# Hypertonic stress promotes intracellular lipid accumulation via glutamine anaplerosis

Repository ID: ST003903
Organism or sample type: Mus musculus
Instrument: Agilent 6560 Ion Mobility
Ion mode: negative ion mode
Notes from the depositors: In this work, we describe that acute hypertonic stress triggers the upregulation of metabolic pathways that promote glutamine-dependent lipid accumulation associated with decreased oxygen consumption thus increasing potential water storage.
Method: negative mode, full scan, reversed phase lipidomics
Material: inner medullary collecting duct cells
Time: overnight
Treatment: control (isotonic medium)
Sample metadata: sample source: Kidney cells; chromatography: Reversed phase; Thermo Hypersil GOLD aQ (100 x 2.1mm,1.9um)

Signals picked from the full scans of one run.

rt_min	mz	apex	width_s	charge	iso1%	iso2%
15.18	836.6236	1.3e4	19	-	-	-
15.18	1609.2598	8.3e3	5	-	-	-
15.19	914.6711	1.0e4	12	-	-	-
15.19	285.2068	9.1e3	15	-	-	-
15.19	896.6739	8.0e3	17	-	-	-
15.21	928.6263	2.3e4	16	1	54	-
15.21	1579.2669	1.3e4	9	1	83	-
15.21	947.8502	8.0e3	24	-	-	-
15.23	680.6208	8.8e3	5	-	-	-
15.24	771.6368	2.3e4	13	1	47	-
15.24	1647.3171	2.3e4	11	1	94	51
15.24	728.6402	2.0e4	6	1	48	-
15.24	812.6174	1.4e4	11	1	66	-
15.26	786.6055	1.5e4	6	-	-	-
15.26	535.5454	1.4e4	25	-	-	-
15.28	817.7668	1.1e4	29	-	-	-
15.29	773.7382	1.6e4	25	1	60	-
15.29	1530.2168	1.0e4	5	1	106	-
15.31	861.7893	1.7e4	36	-	-	-
15.31	1595.2782	1.4e4	10	1	108	-
15.31	703.6930	1.2e4	26	1	53	-
15.31	731.5776	1.1e4	6	-	-	-
15.31	1556.2318	8.2e3	4	1	105	-
15.31	795.0418	7.9e3	9	-	-	-
15.33	1163.7493	2.0e4	35	-	-	-
15.33	806.7387	7.9e3	9	-	-	-
15.34	1404.2082	1.9e4	5	1	94	-
15.34	850.6017	1.8e4	8	1	54	-
15.34	243.1600	8.7e3	23	-	-	-
15.36	709.6101	2.1e4	10	1	52	-
15.36	718.6346	2.1e4	9	1	62	-
15.36	682.5913	2.0e4	9	-	-	-
15.36	1479.2780	1.5e4	7	1	108	-
15.36	863.7847	1.2e4	93	-	-	-
15.36	862.7906	1.0e4	43	-	-	-
15.36	273.0119	9.8e3	13	-	-	-
15.36	1505.2920	9.5e3	5	1	116	-
15.36	1597.2882	9.4e3	9	-	-	-
15.36	185.0815	8.7e3	17	-	-	-
15.36	963.8558	8.1e3	22	-	-	-
15.38	810.6351	2.0e4	15	1	54	-
15.38	656.5748	1.7e4	6	-	-	-
15.39	1406.2213	1.6e4	7	1	96	-
15.39	1380.2056	1.4e4	4	-	-	-
15.41	1572.2752	1.8e4	13	1	54	-
15.41	1164.7524	1.4e4	30	-	-	-
15.41	1546.2617	1.3e4	9	-	-	-
15.41	515.0145	1.1e4	8	-	-	-
15.41	315.0043	9.7e3	11	-	-	-
15.41	129.0190	9.5e3	9	-	-	-
15.41	649.6150	8.7e3	22	-	-	-
15.42	239.0594	1.9e4	7	-	-	-
15.42	869.6690	1.9e4	8	-	-	-
15.42	1189.7645	8.2e3	13	-	-	-
15.44	549.5597	1.3e4	24	-	-	-
15.46	593.5833	9.0e3	17	-	-	-
15.47	790.5512	1.6e4	56	-	-	-
15.47	715.6970	1.4e4	9	-	-	-
15.47	228.9908	9.6e3	8	-	-	-
15.49	271.1910	8.5e3	29	-	-	-
15.51	842.5988	1.8e4	43	-	-	-
15.51	369.0047	1.4e4	23	-	-	-
15.51	337.0002	1.2e4	11	-	-	-
15.51	273.0155	1.2e4	4	-	-	-
15.51	155.0713	9.9e3	44	-	-	-
15.51	735.7102	9.3e3	7	-	-	-
15.52	789.7625	2.2e4	13	1	56	-
15.52	272.9965	1.1e4	9	-	-	-
15.52	254.9979	1.0e4	5	-	-	-
15.52	270.9995	9.4e3	12	-	-	-
15.54	882.7028	1.1e4	4	-	-	-
15.54	279.0028	1.1e4	18	-	-	-
15.56	267.0048	1.1e4	21	-	-	-
15.56	894.6244	1.1e4	6	-	-	-
15.56	218.9881	1.0e4	17	-	-	-
15.56	621.5835	9.8e3	9	-	-	-
15.56	1093.0680	8.3e3	6	-	-	-
15.57	868.6064	2.4e4	12	1	50	-
15.57	252.9906	1.1e4	32	-	-	-
15.57	873.6770	1.0e4	4	-	-	-
15.57	810.5271	8.6e3	9	-	-	-
15.59	819.7751	2.3e4	10	1	52	-
15.59	669.6223	2.0e4	5	-	-	-
15.59	796.6217	1.2e4	7	1	81	-
15.59	961.8582	8.5e3	36	-	-	-
15.61	263.0034	1.3e4	42	-	-	-
15.61	311.0023	9.9e3	11	-	-	-
15.62	304.9976	1.3e4	13	-	-	-
15.62	849.7820	1.2e4	66	-	-	-
15.62	607.6007	9.7e3	31	-	-	-
15.62	843.5995	9.0e3	6	-	-	-
15.62	1003.0649	8.8e3	37	-	-	-
15.62	1055.0672	8.7e3	7	-	-	-
15.62	927.6748	8.1e3	5	-	-	-
15.64	806.7641	1.3e4	32	-	-	-
15.64	903.8265	1.1e4	96	-	-	-
15.64	817.5966	1.0e4	22	-	-	-
15.64	285.2064	8.8e3	13	-	-	-
15.66	706.6371	2.4e4	9	1	56	-
15.66	984.7384	1.7e4	16	1	70	-
